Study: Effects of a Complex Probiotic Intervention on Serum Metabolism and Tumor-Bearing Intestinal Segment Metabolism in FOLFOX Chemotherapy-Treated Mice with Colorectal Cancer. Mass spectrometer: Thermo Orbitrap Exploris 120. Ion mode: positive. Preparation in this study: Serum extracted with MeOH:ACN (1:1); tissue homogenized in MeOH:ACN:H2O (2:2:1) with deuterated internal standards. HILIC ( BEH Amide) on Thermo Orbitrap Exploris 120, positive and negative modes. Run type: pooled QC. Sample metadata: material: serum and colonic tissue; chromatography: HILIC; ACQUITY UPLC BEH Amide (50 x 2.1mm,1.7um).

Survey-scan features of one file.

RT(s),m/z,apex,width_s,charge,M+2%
167,303.145,1.3e6,11,1,-
167,230.044,1.2e6,10,-,-
167,189.018,1.1e6,11,-,-
167,142.134,8.4e5,9,-,-
167,405.159,7.8e5,3,-,-
167,525.102,7.8e5,3,-,-
167,331.234,7.0e5,3,-,-
167,122.081,5.9e5,14,-,-
167,117.102,5.7e5,9,-,-
167,145.133,5.5e5,3,-,-
167,130.050,5.5e5,5,-,-
167,156.149,4.3e5,19,-,-
167,236.131,3.8e5,3,-,-
167,207.028,3.7e5,9,-,-
167,84.044,2.9e5,4,-,-
167,359.240,2.8e5,6,-,-
167,389.251,2.7e5,7,-,-
167,205.118,2.3e6,5,1,-
167,246.134,1.5e6,3,-,-
167,171.076,1.3e6,4,-,-
167,134.117,1.0e6,5,-,-
167,286.176,9.7e5,3,-,-
167,270.010,7.5e5,7,-,-
167,699.574,6.1e5,5,1,25
167,520.039,5.3e5,5,-,-
167,184.073,5.0e5,5,-,-
167,457.532,4.8e5,5,2,-
167,582.546,4.5e5,5,-,-
167,332.517,3.2e5,6,-,-
167,591.317,3.2e5,3,-,-
167,297.121,2.9e5,4,-,-
167,342.156,2.7e5,4,-,-
167,701.074,2.7e5,5,2,-
167,237.098,2.6e5,3,-,-
167,157.097,2.6e5,6,-,-
167,461.254,2.6e5,4,-,-
168,1018.151,2.8e6,3,1,40
168,893.136,2.4e6,3,1,30
168,127.021,1.6e6,4,-,-
168,955.644,1.2e6,3,1,30
168,884.623,1.0e6,3,2,-
168,1080.658,8.6e5,3,1,48
168,893.636,6.0e5,3,1,-
168,956.145,5.9e5,3,2,-
168,1010.637,5.5e5,3,-,-
168,688.588,5.0e5,3,1,-
168,1009.637,4.9e5,3,-,-
168,1018.651,4.6e5,3,1,-
168,707.563,4.3e5,5,1,-
168,156.077,3.5e5,9,-,-
168,947.631,3.4e5,3,2,-
168,825.587,2.9e5,4,-,-
168,824.587,2.7e5,4,-,-
169,246.145,2.9e6,3,1,-
169,228.109,2.3e6,4,1,-
169,768.122,2.2e6,3,1,23
169,697.101,1.9e6,3,1,17
169,1143.166,1.5e6,3,1,49
169,830.629,1.5e6,3,2,-
169,108.011,1.3e6,4,-,-
169,822.115,1.3e6,3,2,-
169,148.004,1.2e6,9,-,-
169,242.150,9.1e5,4,-,-
169,243.134,8.0e5,3,-,-
169,127.019,7.4e5,4,-,-
169,643.107,7.3e5,3,-,-
169,947.130,6.9e5,3,1,-
169,393.078,6.9e5,3,-,-
169,697.602,6.6e5,3,1,-
169,163.978,6.3e5,9,-,-
169,630.073,6.1e5,3,-,-
169,768.623,5.6e5,3,1,-
169,1081.159,5.3e5,3,2,-
169,505.057,4.0e5,3,-,-
169,705.614,3.8e5,3,-,-
169,813.603,3.8e5,3,1,-
169,1144.664,3.7e5,3,2,-
169,187.036,3.6e5,4,-,-
169,83.455,3.1e5,3,-,-
169,190.082,3.0e5,4,-,-
169,832.576,3.0e5,4,1,-
169,155.081,2.5e5,4,-,-
169,168.044,1.5e6,3,-,-
169,278.117,8.0e5,3,-,-
169,322.107,6.7e5,3,-,-
169,300.192,5.3e5,3,-,-
169,201.087,4.5e5,3,-,-
169,637.066,4.4e5,5,2,-
169,148.060,3.6e5,6,-,-
169,175.053,3.4e5,3,-,-
169,887.095,3.0e5,5,2,-
169,700.075,2.9e5,5,-,-
170,70.065,3.5e6,6,-,-
170,274.165,2.5e6,3,-,-
170,395.025,1.4e6,7,-,-
170,207.080,1.4e6,3,-,-
170,269.113,8.3e5,3,-,-
170,574.558,6.4e5,6,2,-
170,575.557,5.1e5,6,2,-
170,304.198,4.8e5,4,-,-
170,645.054,4.0e5,5,1,-
170,583.545,2.9e5,5,2,-
170,168.065,2.9e5,5,-,-
170,131.094,2.7e5,11,-,-
170,638.064,2.7e5,5,2,-
171,112.087,3.4e6,11,1,-
171,387.036,2.6e6,7,2,-
171,127.123,2.0e6,7,1,-
171,83.060,1.3e6,11,-,-
171,398.203,1.2e6,3,-,-
171,314.032,9.0e5,6,-,-
171,84.081,8.7e5,8,-,-
171,294.091,8.3e5,3,-,-
171,160.097,5.6e5,10,-,-
171,789.048,5.3e5,7,-,-
171,396.023,5.3e5,6,1,-
171,774.076,4.4e5,7,-,-
171,388.535,3.5e5,5,-,-
171,710.566,3.0e5,3,-,-
171,512.051,2.9e5,5,-,-
171,361.245,2.7e5,4,-,-
171,762.080,2.7e5,5,2,-
171,770.069,2.7e5,5,-,-
171,152.070,2.6e5,10,-,-
171,413.997,1.7e6,9,1,-
171,523.049,1.7e6,9,1,17
171,314.136,1.5e6,3,-,-
171,398.020,1.2e6,8,1,25
171,114.066,1.2e6,17,-,-
171,743.160,9.5e5,3,-,-
171,276.101,9.1e5,3,-,-
171,539.021,9.1e5,8,-,-
171,148.097,8.4e5,4,-,-
171,325.162,6.3e5,4,-,-
171,664.031,4.8e5,5,-,-
171,202.108,3.5e5,4,-,-
171,395.526,3.2e5,7,-,-
171,656.043,3.0e5,3,1,-
171,593.536,2.7e5,3,-,-
172,493.130,3.6e6,3,1,12
172,243.101,3.4e6,3,1,-
172,398.033,1.8e6,9,-,-
172,618.145,1.4e6,3,1,-
172,330.010,1.1e6,7,-,-
172,288.984,6.7e5,7,-,-
172,143.118,6.6e5,3,-,-
172,119.084,5.9e5,3,-,-
172,147.113,5.7e5,8,-,-
172,189.179,3.3e5,13,-,-
172,326.207,2.5e5,14,-,-
172,383.068,2.5e5,3,-,-
172,234.027,2.4e5,3,-,-
173,204.995,1.5e6,7,-,-
173,246.022,1.1e6,11,-,-
173,120.048,1.1e6,11,-,-
173,265.070,9.7e5,4,1,18
173,219.097,6.4e5,3,-,-
173,102.037,4.9e5,8,-,-
173,273.006,4.8e5,6,-,-
173,200.077,4.4e5,3,-,-
173,120.110,4.0e5,9,-,-
173,390.085,3.6e5,3,-,-
173,241.103,3.3e5,3,-,-
173,166.055,2.6e5,5,-,-
173,222.059,2.6e5,4,-,-
173,120.108,1.7e6,6,-,-
173,124.024,1.4e6,8,-,-
173,233.113,6.8e5,3,-,-
173,264.101,5.5e5,3,-,-
173,184.045,5.4e5,11,-,-
173,352.124,5.0e5,3,-,-
173,97.076,4.5e5,16,-,-
173,294.988,2.5e5,5,-,-
174,278.117,1.6e6,3,-,-
174,166.051,8.4e5,11,-,-
174,557.125,8.3e5,3,-,-
174,200.023,6.9e5,9,-,-
174,371.265,4.9e5,7,-,-
174,420.018,4.2e5,4,-,-
174,371.229,3.8e5,3,-,-
174,310.965,3.6e5,5,-,-
174,274.274,3.3e5,13,-,-
174,419.999,2.5e5,4,-,-
175,165.055,3.4e6,3,-,-
175,274.188,2.2e6,6,-,-
175,162.112,1.2e6,3,-,-
175,310.140,1.2e6,3,-,-
175,147.044,9.8e5,3,-,-
175,106.086,9.7e5,4,-,-
175,329.065,8.6e5,3,-,-
175,316.187,7.9e5,4,-,-
175,232.154,7.5e5,3,-,-
175,345.043,5.9e5,3,-,-
175,307.096,5.7e5,3,-,-
175,454.080,4.3e5,3,-,-
175,223.031,4.3e5,3,-,-
175,272.160,3.4e5,3,-,-
175,425.251,2.4e5,3,-,-
175,357.213,2.4e5,4,-,-
175,188.176,3.4e6,17,-,-
